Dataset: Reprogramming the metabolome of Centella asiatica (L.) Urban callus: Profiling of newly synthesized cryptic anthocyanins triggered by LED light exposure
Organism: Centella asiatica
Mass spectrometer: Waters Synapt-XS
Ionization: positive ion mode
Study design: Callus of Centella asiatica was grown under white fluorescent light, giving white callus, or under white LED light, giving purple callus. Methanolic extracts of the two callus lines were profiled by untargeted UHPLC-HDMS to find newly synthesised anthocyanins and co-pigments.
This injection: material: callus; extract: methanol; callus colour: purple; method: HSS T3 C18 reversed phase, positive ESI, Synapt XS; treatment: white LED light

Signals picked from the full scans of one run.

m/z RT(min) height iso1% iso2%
280.122 1.98 2.3e2 - -
184.102 1.99 3.4e2 - -
183.000 1.99 2.0e2 - -
234.137 1.99 2.0e2 - -
360.179 2.00 2.1e2 - -
226.174 2.01 1.9e2 - -
166.078 2.01 2.6e2 - -
224.147 2.04 2.3e2 - -
525.245 2.05 2.3e2 - -
226.170 2.05 2.0e2 - -
226.179 2.06 1.9e2 - -
280.121 2.08 3.2e2 - -
148.057 2.08 1.8e2 - -
166.073 2.08 2.1e2 - -
163.075 2.09 5.7e2 - -
234.138 2.09 2.6e2 - -
158.017 2.09 1.8e2 - -
279.182 2.09 1.8e2 - -
166.078 2.10 2.6e2 - -
390.204 2.11 2.6e2 31 -
171.164 2.11 2.5e2 - -
525.248 2.11 2.4e2 - -
365.136 2.13 2.4e2 - -
332.588 2.13 2.1e2 - -
525.240 2.14 1.9e2 - -
187.144 2.14 2.2e2 - -
184.103 2.15 3.6e2 - -
166.073 2.16 3.5e2 - -
158.107 2.16 1.8e2 - -
166.076 2.16 2.6e2 - -
365.136 2.17 1.8e2 - -
390.211 2.17 3.8e2 - -
147.057 2.17 3.1e2 - -
280.120 2.17 3.0e2 - -
224.145 2.17 2.3e2 - -
158.018 2.18 3.0e2 - -
354.324 2.19 2.0e2 - -
158.014 2.20 2.0e2 - -
354.315 2.21 1.8e2 - -
158.975 2.23 3.8e2 - -
